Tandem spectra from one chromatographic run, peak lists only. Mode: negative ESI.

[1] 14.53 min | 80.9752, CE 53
50.0289 / 79, 54.0296 / 77, 54.9441 / 69, 58.0248 / 100, 59.9502 / 75, 61.9126 / 76
64.9974 / 99, 65.0702 / 81

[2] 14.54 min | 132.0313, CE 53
71.0143 / 46, 88.0411 / 100, 115.0050 / 39, 132.0316 / 74

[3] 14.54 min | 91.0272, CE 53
69.2639 / 90, 75.7610 / 100

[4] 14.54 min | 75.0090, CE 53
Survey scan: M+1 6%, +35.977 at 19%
69.5329 / 10, 75.0091 / 100

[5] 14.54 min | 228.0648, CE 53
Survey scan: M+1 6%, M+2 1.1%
58.0754 / 9, 65.9149 / 9, 68.9959 / 100, 69.9992 / 40, 78.9593 / 51, 80.9638 / 36
107.9340 / 9, 112.9870 / 20, 113.9906 / 12, 140.0353 / 10, 195.0771 / 10

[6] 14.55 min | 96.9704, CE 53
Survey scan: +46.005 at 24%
58.9814 / 3, 78.9594 / 100, 79.9576 / 16, 96.9707 / 8

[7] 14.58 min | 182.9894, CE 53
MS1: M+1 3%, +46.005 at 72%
68.9958 / 100, 112.9870 / 26

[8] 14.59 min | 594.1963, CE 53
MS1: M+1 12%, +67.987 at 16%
64.8968 / 6, 66.0648 / 8, 78.9594 / 100, 91.9929 / 14, 271.3191 / 8, 311.2493 / 7

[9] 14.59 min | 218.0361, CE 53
53.8830 / 12, 61.9999 / 13, 66.4773 / 14, 73.2506 / 16, 75.2291 / 17, 78.9595 / 100
199.0443 / 16

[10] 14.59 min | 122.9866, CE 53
50.9153 / 34, 78.9595 / 100, 91.9894 / 68, 91.9946 / 45, 122.9870 / 72

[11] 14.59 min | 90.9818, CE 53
51.3994 / 87, 53.5929 / 86, 54.9718 / 97, 56.2792 / 100, 75.6662 / 99

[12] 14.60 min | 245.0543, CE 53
61.9882 / 100, 91.9888 / 13, 130.8685 / 9, 147.8485 / 12

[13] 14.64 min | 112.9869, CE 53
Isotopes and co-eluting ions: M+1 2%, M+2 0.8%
68.9958 / 100, 112.9869 / 3

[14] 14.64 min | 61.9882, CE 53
61.9883 / 100

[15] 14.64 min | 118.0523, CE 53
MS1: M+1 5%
72.0093 / 63, 74.0251 / 100, 91.9899 / 20, 118.0523 / 43

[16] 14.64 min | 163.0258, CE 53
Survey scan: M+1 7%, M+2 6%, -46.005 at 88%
50.3076 / 62, 53.5194 / 69, 54.6146 / 89, 68.1265 / 92, 75.4523 / 95, 137.9217 / 100

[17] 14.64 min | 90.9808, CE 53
52.1542 / 95, 59.4073 / 94, 59.8262 / 90, 76.4937 / 100

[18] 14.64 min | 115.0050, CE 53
55.5000 / 82, 56.2315 / 87, 65.9376 / 90, 68.5279 / 100

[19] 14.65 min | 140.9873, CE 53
51.0319 / 69, 82.7689 / 91, 98.3042 / 100

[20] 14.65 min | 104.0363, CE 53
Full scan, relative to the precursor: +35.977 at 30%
65.9721 / 26, 66.0226 / 26, 72.0095 / 57, 74.0254 / 100, 81.8689 / 27, 104.0365 / 45

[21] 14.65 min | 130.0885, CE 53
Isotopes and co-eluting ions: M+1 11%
64.2695 / 60, 79.6429 / 58, 81.1933 / 73, 82.9672 / 71, 88.0409 / 100, 93.2985 / 74
130.0882 / 85

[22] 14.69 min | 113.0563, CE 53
68.9958 / 100, 92.1004 / 1, 101.8762 / 1, 109.8879 / 1, 113.0564 / 3

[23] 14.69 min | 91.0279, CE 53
66.1266 / 88, 73.5752 / 83, 81.0725 / 89, 83.7632 / 100

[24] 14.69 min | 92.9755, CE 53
65.0147 / 100, 72.9366 / 63

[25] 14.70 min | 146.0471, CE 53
79.9899 / 26, 91.9909 / 100, 111.0618 / 30, 112.8739 / 35, 120.1448 / 29

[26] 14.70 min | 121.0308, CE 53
64.3154 / 25, 91.9908 / 34, 105.3697 / 28, 113.2992 / 28, 114.8548 / 32, 121.0310 / 100

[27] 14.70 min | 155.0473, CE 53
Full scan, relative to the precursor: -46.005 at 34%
69.5019 / 82, 70.3276 / 75, 88.8491 / 83, 94.8336 / 82, 98.6648 / 82, 114.4365 / 92
117.4653 / 89, 132.0738 / 100

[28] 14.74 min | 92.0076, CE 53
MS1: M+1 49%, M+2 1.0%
91.9901 / 100

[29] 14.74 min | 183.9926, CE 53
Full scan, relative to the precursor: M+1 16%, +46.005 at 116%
68.9959 / 100, 69.9994 / 44, 70.0025 / 7, 113.9903 / 24, 140.0695 / 7

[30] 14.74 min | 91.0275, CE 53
65.6313 / 83, 68.9540 / 82, 75.8881 / 100

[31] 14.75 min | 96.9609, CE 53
78.9594 / 66, 79.9578 / 32, 91.9927 / 6, 92.1182 / 3, 96.9611 / 100

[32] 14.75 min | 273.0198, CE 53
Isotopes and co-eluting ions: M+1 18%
68.9960 / 100, 88.9327 / 11, 89.0252 / 24, 95.8869 / 12, 112.9872 / 15, 129.1276 / 11
200.0118 / 11, 264.9333 / 11

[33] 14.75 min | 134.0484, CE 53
71.0141 / 18, 72.0174 / 55, 72.9935 / 22, 91.9910 / 21, 107.0374 / 35, 116.0084 / 57
134.0485 / 100

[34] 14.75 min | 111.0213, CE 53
57.6586 / 20, 60.1775 / 19, 62.4324 / 19, 78.9594 / 100, 85.5585 / 23, 96.9121 / 21
111.0214 / 58

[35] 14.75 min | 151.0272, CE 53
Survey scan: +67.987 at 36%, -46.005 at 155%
51.9490 / 48, 52.9758 / 54, 91.9900 / 65, 108.0216 / 66, 151.0279 / 100

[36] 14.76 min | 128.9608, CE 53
52.5546 / 24, 74.4840 / 26, 84.9437 / 100, 90.2236 / 27, 93.2111 / 26

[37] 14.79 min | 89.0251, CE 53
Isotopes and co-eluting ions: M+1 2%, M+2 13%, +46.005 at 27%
55.0554 / 2, 71.0140 / 3, 87.0095 / 2, 89.0251 / 100

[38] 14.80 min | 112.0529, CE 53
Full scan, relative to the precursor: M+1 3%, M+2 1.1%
60.4647 / 1, 69.0095 / 1, 93.1385 / 1, 96.9528 / 1, 112.0531 / 100

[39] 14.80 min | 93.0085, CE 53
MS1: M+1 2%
58.1662 / 57, 66.6530 / 53, 67.7796 / 56, 68.7072 / 62, 73.3798 / 55, 88.2579 / 62
93.0103 / 100

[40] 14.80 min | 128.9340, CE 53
51.2389 / 16, 53.1203 / 14, 53.8812 / 14, 66.7213 / 16, 84.9438 / 100

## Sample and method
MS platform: Thermo Q Exactive Orbitrap
This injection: run type: pooled QC; treatment group: Quality Control; chromatography: HILIC; Merck SeQuant ZIC-HILIC (150 x 2.1 mm, 5 µm); sample source: Quality Control; material: Duodenum
Dataset: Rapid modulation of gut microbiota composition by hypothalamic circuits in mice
